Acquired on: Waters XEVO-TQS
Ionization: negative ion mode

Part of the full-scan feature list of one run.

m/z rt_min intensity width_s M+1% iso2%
276.564 7.35 4.0e6 16 - -
134.439 7.35 3.8e6 11 - -
304.988 7.35 3.5e6 11 - -
314.782 7.35 3.4e6 34 - -
305.628 7.35 3.3e6 24 - -
305.436 7.35 3.3e6 63 - -
304.860 7.35 3.2e6 11 - -
88.470 7.35 3.0e6 13 - -
71.311 7.35 3.0e6 18 - -
305.500 7.35 2.5e6 66 - -
116.000 7.35 2.3e6 21 - -
212.673 7.40 1.1e7 155 - -
303.644 7.40 5.8e6 53 - -
303.387 7.40 5.2e6 29 - -
303.579 7.40 4.7e6 24 - -
301.467 7.40 3.3e6 155 - -
115.936 7.40 2.8e6 18 - -
305.308 7.40 2.8e6 42 - -
301.275 7.40 2.5e6 61 - -
301.211 7.40 2.0e6 21 - -
401.395 7.40 1.9e6 34 - -
205.695 7.44 1.4e7 34 - -
203.454 7.44 1.3e7 34 - -
206.143 7.44 1.3e7 18 - -
205.503 7.44 1.2e7 37 - -
205.375 7.44 1.1e7 34 - -
203.390 7.44 1.1e7 37 - -
204.223 7.44 6.3e6 42 - -
303.772 7.44 5.4e6 90 - -
207.552 7.44 5.2e6 29 - -
207.808 7.44 4.5e6 32 - -
207.616 7.44 3.7e6 63 - -
294.937 7.44 3.6e6 32 - -
294.297 7.44 3.4e6 26 - -
207.936 7.44 3.2e6 74 - -
296.602 7.44 3.1e6 47 - -
292.953 7.44 3.0e6 69 - -
302.043 7.44 2.8e6 32 - -
306.012 7.44 2.2e6 26 - -
203.518 7.48 1.4e7 40 - -
204.095 7.48 1.2e7 45 - -
204.159 7.48 1.0e7 37 - -
205.439 7.48 9.9e6 37 - -
203.326 7.48 8.5e6 40 - -
205.311 7.48 7.6e6 34 - -
206.207 7.48 6.7e6 34 - -
203.262 7.48 6.6e6 21 - -
294.553 7.48 4.5e6 37 - -
294.233 7.48 4.4e6 26 - -
208.064 7.48 4.2e6 32 - -
294.361 7.48 4.1e6 47 - -
123.555 7.48 4.1e6 42 - -
207.680 7.48 4.0e6 32 - -
293.017 7.48 4.0e6 18 - -
123.619 7.48 3.9e6 53 - -
204.287 7.48 3.8e6 45 - -
140.841 7.48 3.7e6 29 - -
141.161 7.48 3.4e6 29 - -
208.128 7.48 3.2e6 58 - -
295.065 7.48 3.2e6 45 - -
292.377 7.48 3.1e6 29 - -
292.825 7.48 2.9e6 58 - -
292.505 7.48 2.8e6 47 - -
292.249 7.48 2.7e6 26 - -
124.131 7.53 4.7e6 45 - -
123.875 7.53 4.2e6 53 - -
294.617 7.53 3.9e6 58 - -
125.668 7.53 3.7e6 63 - -
206.271 7.53 2.8e6 84 - -
282.838 7.57 5.3e6 21 - -
140.969 7.57 5.3e6 21 - -
283.350 7.57 4.8e6 50 - -
205.247 7.57 4.5e6 53 - -
283.478 7.57 3.8e6 58 - -
140.649 7.57 3.5e6 26 - -
140.713 7.57 3.3e6 63 - -
283.542 7.57 3.0e6 58 - -
125.540 7.57 2.4e6 50 - -
204.351 7.57 2.1e6 21 - -
179.318 7.57 2.0e6 26 - -
394.802 7.57 1.6e6 26 - -
207.744 7.62 4.4e6 32 - -
292.697 7.62 3.9e6 61 - -
292.441 7.62 3.1e6 40 - -
117.345 7.62 2.9e6 32 - -
125.476 7.62 2.8e6 74 - -
126.180 7.62 2.5e6 26 - -
178.998 7.62 2.1e6 16 - -
450.366 7.62 1.6e6 29 - -
94.488 7.66 2.9e6 21 - -
256.078 7.66 2.5e6 18 - -
179.126 7.66 2.5e6 26 - -
208.192 7.66 2.0e6 45 - -
477.955 7.66 1.6e6 16 - -
392.689 7.66 1.2e6 18 - -
125.604 7.70 3.8e6 61 - -
312.542 7.70 2.6e6 18 - -
311.454 7.70 2.2e6 18 - -
450.237 7.70 2.0e6 18 - -
324.577 7.70 1.6e6 13 - -
256.206 7.70 1.5e6 24 - -
283.734 7.70 1.4e6 18 - -
275.092 7.75 8.6e6 13 - -
217.155 7.75 5.7e6 21 - -
274.836 7.75 5.7e6 13 - -
274.900 7.75 5.3e6 13 - -
296.986 7.75 3.3e6 55 - -
256.655 7.75 2.7e6 13 - -
118.881 7.75 2.6e6 16 - -
296.474 7.75 2.2e6 32 - -
141.289 7.75 2.2e6 26 - -
256.398 7.75 2.0e6 16 - -
140.521 7.75 1.8e6 29 - -
256.462 7.75 1.6e6 16 - -
95.256 7.75 1.4e6 21 - -
296.282 7.75 1.4e6 21 - -
174.901 7.79 1.1e7 24 - -
175.029 7.79 1.1e7 16 - -
175.093 7.79 9.7e6 11 - -
174.645 7.79 9.4e6 18 - -
96.345 7.79 9.3e6 11 - -
140.905 7.79 3.7e6 26 - -
292.569 7.79 3.5e6 45 - -
217.283 7.79 2.8e6 90 - -
208.000 7.79 2.8e6 84 - -
119.073 7.79 2.4e6 21 - -
292.761 7.84 3.7e6 37 - -
314.975 7.84 2.8e6 34 - -
95.064 7.84 2.4e6 29 - -
140.585 7.84 2.3e6 32 - -
339.301 7.84 1.9e6 13 - -
119.009 7.84 1.7e6 21 - -
207.872 7.88 3.9e6 71 - -
165.042 7.88 3.8e6 18 - -
94.808 7.88 3.7e6 24 - -
95.192 7.88 2.4e6 26 - -
125.412 7.88 2.1e6 66 - -
164.593 7.88 1.9e6 18 - -
61.899 7.88 1.8e6 18 - -
94.424 7.88 1.6e6 26 - -
217.219 7.92 3.7e6 61 - -
297.114 7.92 2.8e6 42 - -
312.926 7.92 1.7e6 32 - -
195.004 7.97 1.3e7 13 - -
194.812 7.97 1.2e7 13 - -
194.748 7.97 1.2e7 13 - -
195.068 7.97 1.2e7 13 - -
194.940 7.97 1.1e7 13 - -
194.684 7.97 1.1e7 18 - -
195.132 7.97 1.0e7 13 - -
194.619 7.97 9.2e6 21 - -
194.491 7.97 8.8e6 18 - -
195.196 7.97 8.0e6 24 - -
254.798 7.97 7.7e6 13 - -
254.926 7.97 7.6e6 50 - -
194.427 7.97 6.6e6 18 - -
254.670 7.97 6.4e6 16 - -
254.606 7.97 6.2e6 16 - -
314.654 7.97 5.0e6 53 - -
314.782 7.97 4.6e6 37 - -
314.910 7.97 4.4e6 37 - -
314.398 7.97 4.0e6 21 - -
314.462 7.97 3.8e6 34 - -
314.847 7.97 3.3e6 37 - -
292.633 7.97 2.9e6 66 - -
339.237 7.97 2.7e6 50 - -
115.360 8.01 1.1e7 13 - -
218.947 8.01 5.2e6 21 - -
217.347 8.01 5.2e6 16 - -
238.921 8.01 3.3e6 29 - -
174.389 8.01 3.1e6 11 - -
238.665 8.01 2.0e6 18 - -
257.999 8.06 9.4e6 16 - -
257.679 8.06 8.5e6 11 - -
125.924 8.06 3.8e6 55 - -
116.320 8.06 2.9e6 34 - -
297.242 8.06 2.5e6 18 - -
123.363 8.06 1.9e6 58 - -
338.661 8.10 2.6e6 42 - -
314.718 8.10 2.5e6 26 - -
198.781 8.10 2.2e6 21 - -
117.345 8.14 3.3e6 11 - -
325.473 8.14 2.6e6 29 - -
207.552 8.19 2.6e6 32 - -
198.973 8.23 4.3e6 18 - -
210.881 8.23 4.0e6 11 - -
210.817 8.23 4.0e6 16 - -
199.101 8.23 3.6e6 26 - -
210.689 8.23 3.4e6 13 - -
301.915 8.23 2.1e6 18 - -
312.734 8.23 1.5e6 37 - -
211.201 8.28 2.9e6 13 - -
165.170 8.28 2.7e6 66 - -
207.488 8.28 1.9e6 37 - -
312.478 8.28 1.8e6 47 - -
223.685 8.28 1.6e6 26 - -
164.786 8.32 3.3e6 58 - -
165.106 8.32 2.9e6 58 - -
123.427 8.32 2.4e6 53 - -
305.436 8.32 1.6e6 37 - -
132.966 8.36 1.4e7 34 - -
190.714 8.36 1.4e7 11 - -
190.778 8.36 1.3e7 11 - -
190.906 8.36 1.3e7 11 - -
191.162 8.36 1.3e7 13 - -
191.034 8.36 1.3e7 13 - -
191.098 8.36 1.3e7 13 - -
132.774 8.36 1.3e7 42 - -
190.650 8.36 1.2e7 11 - -
191.226 8.36 1.2e7 11 - -
132.710 8.36 1.1e7 34 - -
190.842 8.36 1.0e7 16 - -
191.290 8.36 1.0e7 11 - -
133.223 8.36 9.9e6 40 - -
190.586 8.36 9.7e6 13 - -
190.522 8.36 7.1e6 13 - -
190.458 8.36 6.7e6 11 - -
191.354 8.36 5.6e6 11 - -
141.033 8.36 3.3e6 18 - -
303.964 8.36 2.7e6 21 - -
303.900 8.36 1.7e6 24 - -
200.829 8.36 1.3e6 24 - -
312.606 8.36 1.2e6 40 - -
132.902 8.41 1.2e7 47 - -
296.474 8.41 2.8e6 24 - -
297.178 8.41 2.8e6 24 - -
301.595 8.41 1.6e6 26 - -
213.185 8.50 2.8e6 34 - -
325.601 8.50 1.2e6 21 - -
164.850 8.54 3.2e6 40 - -
301.787 8.54 1.7e6 32 - -
256.270 8.54 1.4e6 24 - -
217.347 8.54 1.4e6 29 - -
165.042 8.58 3.5e6 61 - -
164.658 8.58 2.7e6 55 - -
135.015 8.58 1.6e6 18 - -
197.244 8.58 1.2e6 16 - -
140.841 8.63 4.4e6 24 - -
294.937 8.63 2.2e6 40 - -
134.951 8.63 2.0e6 18 - -
225.733 8.63 1.3e6 16 - -
255.630 8.63 1.2e6 32 - -
135.079 8.63 1.1e6 26 - -
232.967 8.67 2.6e6 42 - -
450.173 8.67 1.9e6 32 - -
179.254 8.67 1.8e6 37 - -
338.597 8.67 1.6e6 40 - -
301.275 8.67 1.5e6 24 - -
120.994 8.67 1.5e6 37 - -
120.866 8.67 1.2e6 24 - -
314.654 8.67 1.2e6 24 - -
164.914 8.71 3.6e6 40 - -
221.700 8.71 1.8e6 21 - -
121.250 8.71 1.7e6 21 - -
312.542 8.71 1.4e6 26 - -
303.644 8.76 2.6e6 16 - -
154.798 8.76 2.3e6 53 - -
314.526 8.76 2.2e6 16 - -
178.550 8.76 2.0e6 21 - -
311.582 8.76 1.6e6 29 - -
154.670 8.76 1.4e6 53 - -
255.694 8.76 1.3e6 21 - -
301.915 8.76 1.3e6 18 - -
172.596 8.80 3.3e6 71 - -
164.593 8.80 2.8e6 18 - -
165.298 8.80 2.4e6 32 - -
194.363 8.80 2.3e6 50 - -
127.845 8.80 1.3e6 32 - -
164.722 8.85 3.8e6 42 - -
136.872 8.85 1.9e6 32 - -
94.616 8.89 5.4e6 124 - -
172.852 8.89 3.2e6 58 - -
165.234 8.89 2.5e6 58 - -
154.862 8.89 1.5e6 53 - -
208.960 8.89 1.2e6 16 - -
449.725 8.89 1.1e6 29 - -
121.122 8.93 1.7e6 24 - -
232.775 8.93 1.5e6 24 - -
196.668 8.93 1.4e6 45 - -
256.462 8.93 1.0e6 13 - -
294.297 8.98 2.3e6 40 - -
154.606 8.98 1.9e6 69 - -
208.064 8.98 1.7e6 53 - -
175.029 8.98 1.3e6 18 - -
216.386 8.98 8.8e5 26 - -
172.788 9.02 3.8e6 63 - -
172.980 9.02 3.4e6 53 - -
172.660 9.02 3.3e6 16 - -
154.990 9.02 2.8e6 18 - -
303.772 9.02 2.5e6 24 - -
155.182 9.02 2.0e6 47 - -
125.412 9.02 1.9e6 24 - -
172.468 9.02 1.8e6 55 - -
154.734 9.02 1.8e6 71 - -
116.320 9.02 1.7e6 63 - -
303.323 9.07 3.6e6 11 - -
194.748 9.07 3.4e6 58 - -
172.532 9.07 2.5e6 26 - -
164.529 9.07 2.5e6 45 - -
173.108 9.07 2.4e6 55 - -
173.236 9.07 2.0e6 34 - -
303.900 9.07 1.4e6 40 - -
172.404 9.07 1.3e6 32 - -
155.246 9.07 1.0e6 26 - -
252.877 9.07 9.5e5 24 - -
294.873 9.11 2.6e6 47 - -
118.689 9.11 2.2e6 24 - -
155.054 9.11 2.0e6 42 - -
123.363 9.11 2.0e6 18 - -
301.787 9.11 1.2e6 21 - -
94.744 9.15 5.7e6 148 - -
173.044 9.15 3.5e6 61 - -
141.289 9.15 2.1e6 32 - -
293.017 9.15 2.0e6 66 - -
154.926 9.15 1.9e6 47 - -
232.583 9.15 1.7e6 16 - -
207.488 9.15 1.3e6 24 - -
232.711 9.15 1.3e6 34 - -
197.180 9.15 1.3e6 29 - -
146.603 9.15 1.1e6 16 - -
94.872 9.20 5.6e6 163 - -
155.118 9.20 1.6e6 26 - -
303.708 9.20 1.5e6 29 - -
95.064 9.24 5.5e6 124 - -
172.916 9.24 3.6e6 92 - -
94.808 9.29 6.0e6 63 - -
95.256 9.29 4.3e6 90 - -
173.172 9.29 2.9e6 40 - -
294.617 9.33 1.9e6 24 - -
214.274 9.33 1.4e6 29 - -
172.724 9.37 3.3e6 82 - -
94.424 9.37 2.9e6 90 - -
118.945 9.37 1.8e6 97 - -
293.081 9.37 1.6e6 13 - -
94.488 9.42 5.4e6 63 - -
94.552 9.42 5.1e6 116 - -
119.201 9.42 1.9e6 53 - -
206.271 9.42 1.7e6 34 - -
196.796 9.42 1.3e6 26 - -
264.785 9.42 1.1e6 24 - -
95.128 9.46 7.1e6 95 - -
94.680 9.46 5.1e6 113 - -
295.129 9.46 1.5e6 29 - -
207.616 9.46 1.5e6 45 - -
207.552 9.51 1.8e6 40 - -
478.787 9.51 1.5e6 24 - -
95.000 9.55 5.5e6 111 - -
76.945 9.55 2.1e6 47 - -
253.197 9.59 1.5e6 32 - -
95.192 9.64 5.1e6 90 - -
118.817 9.64 3.1e6 13 - -
154.990 9.64 1.5e6 24 - -
94.936 9.68 7.6e6 92 - -
313.118 9.68 2.6e6 29 - -
216.963 9.72 1.3e6 16 - -
76.689 9.77 2.2e6 26 - -
141.289 9.77 1.9e6 24 - -
118.753 9.81 2.8e6 113 - -
264.977 9.81 2.1e6 32 - -
76.625 9.81 1.9e6 34 - -
297.626 9.81 1.8e6 37 - -
313.310 9.81 1.4e6 29 - -
421.047 9.81 1.3e6 24 - -
240.906 9.81 1.3e6 21 - -
216.771 9.81 1.3e6 29 - -
118.561 9.86 1.6e6 37 - -
252.877 9.86 1.5e6 26 - -
341.093 9.86 1.4e6 42 - -
340.645 9.90 2.0e6 18 - -
312.734 9.90 1.8e6 45 - -
268.818 9.90 1.7e6 21 - -
297.690 9.90 1.5e6 18 - -
281.365 9.90 1.5e6 24 - -
265.297 9.90 1.3e6 32 - -
266.961 9.94 2.0e6 26 - -
126.116 9.94 1.7e6 40 - -
341.285 9.94 1.7e6 26 - -
77.137 9.99 2.2e6 63 - -
280.853 9.99 2.0e6 16 - -
119.265 10.03 1.8e6 32 - -
310.429 10.03 1.8e6 18 - -
146.923 10.03 1.7e6 42 - -
118.945 10.08 3.5e6 63 - -
77.073 10.08 2.3e6 50 - -
227.014 10.08 2.0e6 24 - -
125.540 10.08 1.7e6 42 - -
172.660 10.08 1.2e6 18 - -
118.625 10.12 2.6e6 32 - -
180.087 10.12 2.4e6 55 - -
212.865 10.12 2.4e6 11 - -
281.494 10.12 2.2e6 37 - -
280.917 10.12 1.9e6 29 - -
76.881 10.12 1.8e6 108 - -
226.694 10.12 1.7e6 16 - -
116.320 10.12 1.7e6 29 - -
420.919 10.12 1.4e6 18 - -
76.817 10.16 2.1e6 66 - -
312.862 10.16 2.0e6 34 - -
280.981 10.16 1.8e6 63 - -
297.754 10.16 1.6e6 29 - -
